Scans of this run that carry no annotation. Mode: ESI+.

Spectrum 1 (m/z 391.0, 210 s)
110.3 | 2 / 149.0 | 100 / 166.6 | 44 / 192.9 | 3 / 259.8 | 3 / 276.3 | 9 / 277.6 | 6 / 278.7 | 78 / 280.1 | 5 / 291.7 | 7 /
322.9 | 17 / 332.8 | 13 / 354.7 | 4 / 376.4 | 5

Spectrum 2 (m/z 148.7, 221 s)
72.8 | 17 / 87.3 | 8 / 100.8 | 6 / 101.9 | 8 / 106.9 | 5 / 116.6 | 82 / 120.1 | 14 / 120.9 | 19 / 130.3 | 17 / 131.0 | 15 /
133.4 | 7 / 134.5 | 100 / 138.2 | 7

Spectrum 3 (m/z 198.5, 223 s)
84.0 | 17 / 94.8 | 51 / 98.9 | 17 / 124.0 | 9 / 138.3 | 40 / 150.9 | 38 / 162.7 | 69 / 179.1 | 100 / 180.8 | 60 / 183.6 | 32

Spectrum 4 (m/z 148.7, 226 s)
84.7 | 8 / 100.8 | 8 / 101.7 | 5 / 104.9 | 11 / 115.1 | 6 / 116.6 | 100 / 120.9 | 19 / 130.2 | 20 / 130.8 | 42 / 132.7 | 5 /
133.8 | 4 / 134.7 | 66

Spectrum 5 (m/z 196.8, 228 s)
69.9 | 4 / 95.3 | 13 / 109.0 | 3 / 139.8 | 4 / 140.5 | 3 / 163.7 | 100 / 164.9 | 17 / 168.9 | 4 / 177.5 | 4 / 178.8 | 37 /
179.7 | 8 / 181.5 | 65 / 182.4 | 5 / 197.0 | 5

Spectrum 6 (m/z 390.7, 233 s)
112.4 | 25 / 122.0 | 18 / 149.0 | 96 / 165.8 | 61 / 166.9 | 75 / 190.3 | 16 / 221.0 | 13 / 251.1 | 23 / 260.2 | 24 / 275.2 | 28 /
278.1 | 12 / 278.8 | 100 / 332.4 | 11 / 372.9 | 24

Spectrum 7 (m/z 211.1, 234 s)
108.8 | 15 / 131.8 | 13 / 140.9 | 6 / 148.9 | 100 / 152.5 | 7 / 160.6 | 6 / 162.8 | 5 / 167.7 | 9 / 178.8 | 19 / 182.6 | 17 /
193.1 | 9 / 193.8 | 12 / 195.9 | 5 / 196.6 | 24

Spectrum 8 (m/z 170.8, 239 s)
56.8 | 9 / 67.0 | 5 / 72.7 | 13 / 92.6 | 12 / 107.7 | 5 / 110.7 | 26 / 114.7 | 6 / 120.9 | 8 / 124.9 | 18 / 135.0 | 9 /
138.7 | 8 / 151.7 | 52 / 152.7 | 100 / 170.9 | 11

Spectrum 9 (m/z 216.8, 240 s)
110.5 | 13 / 112.7 | 9 / 116.0 | 7 / 142.8 | 7 / 144.8 | 5 / 159.5 | 34 / 161.0 | 6 / 173.1 | 7 / 187.3 | 4 / 190.7 | 5 /
197.8 | 6 / 198.9 | 100 / 199.9 | 8 / 206.8 | 8

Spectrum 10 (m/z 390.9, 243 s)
111.4 | 4 / 149.0 | 100 / 166.8 | 91 / 167.9 | 5 / 180.8 | 10 / 244.8 | 3 / 260.6 | 25 / 262.2 | 18 / 263.0 | 7 / 278.7 | 91 /
335.9 | 2 / 337.3 | 8 / 358.6 | 9 / 373.1 | 13

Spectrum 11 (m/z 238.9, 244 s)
124.6 | 7 / 155.7 | 15 / 157.0 | 3 / 162.8 | 100 / 192.9 | 12 / 220.1 | 3 / 220.7 | 18 / 221.6 | 4 / 238.7 | 8

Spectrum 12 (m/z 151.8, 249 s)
44.8 | 26 / 88.8 | 6 / 106.6 | 53 / 109.2 | 36 / 116.5 | 20 / 122.8 | 3 / 131.7 | 5 / 133.1 | 51 / 134.7 | 100 / 136.4 | 5

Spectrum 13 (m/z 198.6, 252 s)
110.5 | 23 / 119.4 | 10 / 120.6 | 10 / 141.1 | 31 / 142.4 | 14 / 162.9 | 64 / 166.2 | 24 / 166.9 | 14 / 179.8 | 13 / 180.8 | 100 /
183.6 | 98 / 184.5 | 2

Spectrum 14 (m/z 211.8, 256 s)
108.8 | 13 / 149.0 | 100 / 150.4 | 17 / 163.4 | 12 / 164.7 | 25 / 175.7 | 20 / 176.7 | 12 / 177.5 | 13 / 178.6 | 15 / 182.9 | 10 /
192.9 | 20 / 194.8 | 30 / 196.4 | 43 / 197.7 | 15

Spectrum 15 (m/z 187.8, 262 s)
112.0 | 5 / 117.5 | 7 / 126.5 | 4 / 141.1 | 25 / 145.9 | 100 / 147.9 | 4 / 154.8 | 19 / 156.6 | 9 / 161.9 | 6 / 168.6 | 40 /
170.8 | 48 / 171.9 | 10 / 172.8 | 84

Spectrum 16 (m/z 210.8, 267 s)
95.0 | 16 / 122.9 | 9 / 148.9 | 100 / 150.1 | 12 / 154.5 | 6 / 165.2 | 6 / 168.9 | 12 / 174.6 | 11 / 178.5 | 7 / 182.9 | 14 /
186.8 | 5 / 192.9 | 15 / 193.6 | 6 / 195.4 | 18

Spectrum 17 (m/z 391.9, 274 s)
111.6 | 7 / 112.5 | 7 / 120.5 | 6 / 149.0 | 100 / 149.9 | 12 / 166.8 | 34 / 258.2 | 5 / 260.5 | 8 / 276.9 | 8 / 278.7 | 58 /
287.7 | 6 / 330.9 | 5 / 352.7 | 5 / 387.2 | 5

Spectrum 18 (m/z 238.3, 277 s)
134.7 | 9 / 162.8 | 12 / 184.6 | 7 / 191.4 | 10 / 192.5 | 5 / 202.6 | 17 / 220.8 | 100 / 223.7 | 17

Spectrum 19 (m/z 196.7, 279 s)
96.1 | 2 / 140.7 | 5 / 150.8 | 2 / 160.3 | 8 / 163.1 | 7 / 163.7 | 100 / 164.7 | 3 / 168.8 | 12 / 178.8 | 25 / 180.1 | 5 /
181.5 | 94 / 182.3 | 3 / 195.1 | 7 / 197.0 | 4

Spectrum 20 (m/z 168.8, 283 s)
88.7 | 3 / 106.0 | 9 / 106.9 | 6 / 108.9 | 15 / 126.9 | 4 / 137.1 | 2 / 140.9 | 5 / 148.8 | 7 / 150.7 | 100 / 151.9 | 4 /
154.5 | 33

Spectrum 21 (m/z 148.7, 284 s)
86.7 | 14 / 87.6 | 4 / 104.8 | 18 / 112.8 | 3 / 115.6 | 10 / 116.6 | 100 / 130.2 | 25 / 130.9 | 8 / 134.6 | 41 / 148.7 | 8

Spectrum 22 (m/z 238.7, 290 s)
72.9 | 7 / 82.0 | 5 / 114.7 | 4 / 116.6 | 3 / 122.6 | 4 / 161.4 | 15 / 162.9 | 100 / 168.4 | 5 / 178.0 | 11 / 179.0 | 19 /
182.3 | 4 / 202.8 | 13 / 220.7 | 10 / 224.6 | 11

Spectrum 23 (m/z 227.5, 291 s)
71.7 | 17 / 100.0 | 21 / 110.7 | 13 / 114.0 | 94 / 135.0 | 24 / 151.1 | 28 / 171.2 | 11 / 176.7 | 11 / 182.1 | 11 / 190.9 | 21 /
194.8 | 19 / 198.5 | 23 / 208.8 | 100 / 210.7 | 67

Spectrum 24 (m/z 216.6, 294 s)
109.8 | 25 / 118.8 | 15 / 127.7 | 16 / 143.0 | 9 / 156.8 | 5 / 159.8 | 62 / 163.0 | 29 / 170.8 | 13 / 173.2 | 7 / 183.7 | 16 /
187.6 | 33 / 188.8 | 35 / 197.2 | 31 / 198.8 | 100

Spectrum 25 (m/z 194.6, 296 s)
88.6 | 5 / 122.1 | 7 / 125.0 | 17 / 134.9 | 6 / 138.1 | 17 / 145.9 | 8 / 161.6 | 37 / 163.0 | 6 / 176.6 | 44 / 177.6 | 13 /
179.5 | 100 / 180.8 | 5 / 194.9 | 3

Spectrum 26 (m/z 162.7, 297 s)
88.0 | 7 / 100.5 | 25 / 104.6 | 8 / 105.2 | 13 / 106.8 | 100 / 116.8 | 13 / 118.9 | 5 / 129.8 | 34 / 130.8 | 36 / 134.4 | 19 /
144.6 | 29 / 147.8 | 42 / 148.7 | 38

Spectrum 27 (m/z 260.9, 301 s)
135.3 | 10 / 136.0 | 100 / 137.6 | 6 / 146.9 | 17 / 153.0 | 3 / 154.9 | 26 / 188.0 | 3 / 196.7 | 6 / 215.4 | 6 / 232.9 | 58 /
242.7 | 3 / 245.8 | 3 / 246.6 | 2 / 250.3 | 2

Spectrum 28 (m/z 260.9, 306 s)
135.9 | 100 / 147.0 | 7 / 154.9 | 26 / 155.6 | 3 / 215.9 | 3 / 232.9 | 69 / 244.2 | 3

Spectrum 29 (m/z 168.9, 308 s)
85.0 | 4 / 92.8 | 4 / 104.9 | 4 / 106.9 | 3 / 110.3 | 5 / 113.0 | 4 / 122.7 | 18 / 132.9 | 7 / 136.6 | 11 / 146.7 | 5 /
149.9 | 17 / 150.8 | 100 / 154.7 | 20 / 168.8 | 5

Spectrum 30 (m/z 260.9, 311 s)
107.0 | 4 / 135.9 | 100 / 146.9 | 9 / 155.0 | 12 / 215.8 | 9 / 232.9 | 64 / 243.9 | 2 / 261.0 | 3

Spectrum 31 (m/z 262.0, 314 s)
135.9 | 75 / 136.9 | 22 / 146.9 | 10 / 147.8 | 4 / 154.9 | 21 / 156.0 | 4 / 205.8 | 3 / 215.8 | 12 / 216.8 | 4 / 232.9 | 100 /
234.0 | 19

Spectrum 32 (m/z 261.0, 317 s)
135.9 | 100 / 146.9 | 12 / 154.9 | 15 / 204.8 | 3 / 215.7 | 5 / 232.9 | 57 / 243.6 | 2 / 244.2 | 2 / 260.9 | 3

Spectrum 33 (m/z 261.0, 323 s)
106.9 | 3 / 135.9 | 100 / 146.9 | 8 / 154.9 | 17 / 215.7 | 6 / 232.9 | 59

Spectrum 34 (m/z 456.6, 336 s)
197.1 | 11 / 277.5 | 16 / 307.6 | 8 / 316.4 | 8 / 332.1 | 42 / 334.4 | 12 / 400.9 | 40 / 409.6 | 22 / 411.1 | 46 / 433.3 | 100 /
437.4 | 13 / 447.4 | 51 / 451.4 | 17

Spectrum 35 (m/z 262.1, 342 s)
136.0 | 100 / 136.9 | 25 / 146.9 | 12 / 154.9 | 13 / 155.9 | 5 / 204.7 | 8 / 215.7 | 12 / 232.2 | 3 / 232.9 | 93 / 233.9 | 30 /
244.1 | 5 / 244.9 | 5

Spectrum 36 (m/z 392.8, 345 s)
149.5 | 17 / 183.0 | 7 / 192.4 | 7 / 197.1 | 100 / 232.3 | 18 / 279.7 | 8 / 288.0 | 9 / 331.1 | 12 / 332.1 | 32 / 345.4 | 35 /
348.1 | 38 / 349.0 | 13 / 360.4 | 10 / 377.7 | 12

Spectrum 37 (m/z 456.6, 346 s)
235.2 | 48 / 259.7 | 37 / 324.1 | 33 / 382.6 | 56 / 385.4 | 81 / 394.9 | 72 / 424.5 | 31 / 427.1 | 42 / 428.5 | 48 / 430.4 | 61 /
437.1 | 100 / 450.0 | 39 / 453.8 | 33 / 454.9 | 43

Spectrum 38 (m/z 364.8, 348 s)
175.9 | 17 / 218.3 | 21 / 231.0 | 23 / 247.0 | 18 / 271.1 | 24 / 291.4 | 91 / 317.9 | 65 / 321.0 | 20 / 328.8 | 32 / 336.6 | 100 /
347.0 | 41 / 355.7 | 17 / 362.2 | 18 / 365.2 | 28

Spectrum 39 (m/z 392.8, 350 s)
149.1 | 32 / 150.1 | 12 / 163.1 | 10 / 166.7 | 26 / 168.9 | 15 / 197.0 | 100 / 260.0 | 7 / 278.8 | 18 / 279.8 | 13 / 294.6 | 9 /
331.9 | 11 / 347.9 | 18 / 349.2 | 9 / 387.5 | 8

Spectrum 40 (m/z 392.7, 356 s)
149.9 | 37 / 194.0 | 22 / 197.0 | 100 / 214.6 | 32 / 230.3 | 21 / 262.4 | 21 / 304.3 | 20 / 330.1 | 37 / 331.0 | 23 / 346.0 | 34 /
348.0 | 87 / 352.5 | 68 / 364.2 | 24 / 369.1 | 27

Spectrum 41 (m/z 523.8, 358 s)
253.7 | 8 / 299.2 | 15 / 326.9 | 4 / 327.8 | 18 / 332.5 | 11 / 345.6 | 19 / 359.8 | 4 / 433.1 | 11 / 444.4 | 6 / 462.4 | 22 /
495.4 | 59 / 496.0 | 19 / 507.6 | 10 / 509.6 | 100

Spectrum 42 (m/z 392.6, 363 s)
149.0 | 100 / 206.3 | 60 / 227.4 | 34 / 276.9 | 22 / 279.2 | 41 / 279.8 | 53 / 281.1 | 32 / 288.0 | 28 / 344.8 | 22 / 348.2 | 23 /
355.4 | 67 / 366.2 | 22 / 371.0 | 80 / 374.1 | 24

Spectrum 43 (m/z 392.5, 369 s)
110.4 | 22 / 149.1 | 100 / 167.8 | 72 / 188.9 | 47 / 203.8 | 27 / 260.2 | 36 / 261.4 | 34 / 278.9 | 49 / 279.7 | 25 / 337.9 | 23 /
346.7 | 37 / 348.1 | 41 / 377.4 | 29 / 382.7 | 37

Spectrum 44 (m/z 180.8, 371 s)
78.6 | 9 / 105.0 | 28 / 106.1 | 9 / 120.9 | 100 / 122.1 | 9 / 123.0 | 24 / 124.8 | 45 / 137.9 | 83 / 138.6 | 16 / 148.7 | 70 /
152.6 | 42 / 162.9 | 86 / 166.4 | 27 / 181.1 | 24

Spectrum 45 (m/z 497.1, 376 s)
274.8 | 33 / 318.0 | 47 / 341.1 | 21 / 376.5 | 30 / 387.4 | 20 / 405.6 | 34 / 432.8 | 37 / 450.3 | 48 / 454.2 | 31 / 468.2 | 100 /
475.1 | 23 / 478.9 | 39 / 482.4 | 30 / 497.1 | 20

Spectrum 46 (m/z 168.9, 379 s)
80.9 | 3 / 105.7 | 4 / 106.8 | 3 / 108.8 | 7 / 122.7 | 15 / 123.9 | 6 / 133.1 | 11 / 136.7 | 20 / 141.0 | 26 / 148.2 | 5 /
150.1 | 18 / 150.8 | 100 / 154.6 | 7 / 156.5 | 3

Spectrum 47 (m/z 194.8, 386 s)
138.4 | 14 / 139.1 | 28 / 140.6 | 10 / 148.9 | 16 / 150.6 | 16 / 158.8 | 11 / 161.7 | 29 / 162.8 | 34 / 166.9 | 72 / 176.8 | 71 /
178.0 | 12 / 179.6 | 100 / 180.6 | 20 / 195.0 | 14

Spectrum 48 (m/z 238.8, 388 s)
116.4 | 16 / 122.7 | 23 / 162.8 | 100 / 175.0 | 8 / 176.0 | 7 / 180.2 | 8 / 186.7 | 8 / 188.1 | 6 / 197.1 | 8 / 203.2 | 7 /
218.4 | 6 / 221.0 | 26 / 229.0 | 8 / 238.9 | 11

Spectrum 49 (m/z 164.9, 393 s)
88.0 | 9 / 89.9 | 20 / 106.0 | 8 / 117.6 | 20 / 118.9 | 9 / 119.7 | 13 / 132.0 | 41 / 132.9 | 41 / 133.6 | 42 / 134.9 | 22 /
146.9 | 22 / 149.6 | 81 / 150.5 | 100 / 164.9 | 11

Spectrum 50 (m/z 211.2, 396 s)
70.2 | 15 / 94.7 | 6 / 108.0 | 16 / 141.3 | 19 / 148.9 | 100 / 150.9 | 5 / 154.9 | 9 / 164.6 | 44 / 174.4 | 6 / 175.6 | 3 /
178.6 | 12 / 179.8 | 81 / 192.7 | 41 / 194.0 | 5

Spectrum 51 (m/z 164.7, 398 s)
117.5 | 24 / 119.4 | 6 / 122.7 | 5 / 125.5 | 5 / 128.9 | 19 / 131.3 | 15 / 132.5 | 13 / 133.5 | 84 / 135.7 | 14 / 145.9 | 15 /
146.8 | 21 / 149.8 | 100 / 150.7 | 58 / 164.6 | 14

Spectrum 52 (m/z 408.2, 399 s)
235.1 | 17 / 252.9 | 20 / 292.4 | 100 / 293.0 | 48 / 294.0 | 21 / 299.2 | 24 / 313.3 | 36 / 323.0 | 48 / 336.6 | 73 / 347.1 | 26 /
380.6 | 52 / 387.8 | 20 / 389.8 | 54 / 406.4 | 46

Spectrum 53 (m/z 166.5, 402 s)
95.2 | 4 / 104.8 | 9 / 106.0 | 7 / 119.9 | 32 / 122.7 | 11 / 132.7 | 6 / 134.6 | 29 / 139.2 | 29 / 147.7 | 27 / 148.4 | 28 /
151.3 | 6 / 152.5 | 100 / 154.5 | 34 / 166.8 | 4

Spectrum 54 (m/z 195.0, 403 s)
88.9 | 20 / 132.6 | 18 / 138.9 | 100 / 150.5 | 15 / 151.9 | 23 / 158.9 | 20 / 161.9 | 12 / 162.9 | 49 / 166.8 | 96 / 176.1 | 14 /
177.1 | 24 / 179.5 | 27 / 180.5 | 38 / 194.9 | 28

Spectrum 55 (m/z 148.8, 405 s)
73.3 | 12 / 93.1 | 15 / 102.6 | 12 / 112.8 | 4 / 115.8 | 7 / 116.6 | 100 / 120.7 | 14 / 129.6 | 16 / 130.8 | 23 / 134.5 | 31 /
138.8 | 8 / 148.8 | 13

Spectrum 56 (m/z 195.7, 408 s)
124.9 | 5 / 127.1 | 5 / 132.9 | 5 / 133.8 | 5 / 139.2 | 17 / 152.1 | 8 / 162.4 | 6 / 163.7 | 100 / 166.9 | 47 / 168.0 | 10 /
176.9 | 11 / 180.8 | 9 / 181.5 | 34 / 196.0 | 7

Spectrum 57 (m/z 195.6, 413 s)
88.8 | 11 / 99.7 | 16 / 121.6 | 16 / 132.6 | 19 / 139.0 | 54 / 148.9 | 14 / 150.8 | 31 / 162.7 | 25 / 163.7 | 87 / 167.0 | 100 /
170.6 | 15 / 176.8 | 16 / 180.7 | 54 / 181.5 | 21

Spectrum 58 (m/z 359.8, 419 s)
156.2 | 17 / 172.8 | 31 / 229.1 | 38 / 253.7 | 12 / 281.9 | 19 / 303.2 | 15 / 306.6 | 37 / 314.6 | 36 / 327.7 | 100 / 331.3 | 22 /
342.7 | 46 / 344.0 | 17 / 345.5 | 42 / 350.0 | 31

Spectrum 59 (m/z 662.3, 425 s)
221.7 | 9 / 266.8 | 9 / 294.2 | 10 / 364.1 | 13 / 474.2 | 22 / 501.9 | 24 / 525.3 | 11 / 549.2 | 16 / 558.4 | 13 / 617.0 | 18 /
626.5 | 15 / 634.4 | 16 / 644.1 | 100 / 645.1 | 100

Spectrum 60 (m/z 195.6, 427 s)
107.3 | 10 / 121.6 | 14 / 132.9 | 12 / 136.9 | 28 / 138.7 | 17 / 148.7 | 17 / 152.2 | 12 / 163.0 | 24 / 163.7 | 21 / 166.8 | 100 /
176.8 | 64 / 180.6 | 45 / 181.3 | 89 / 195.9 | 14

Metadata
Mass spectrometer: LCQ Advantage
Preparation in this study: Culture extracts fractionated into seven fractions (A-G), each run in triplicate; LC-MS/MS on an LCQ Advantage ion trap.
Sample: treatment: taurolithocholic acid (TLCA); run type: medium control
Study: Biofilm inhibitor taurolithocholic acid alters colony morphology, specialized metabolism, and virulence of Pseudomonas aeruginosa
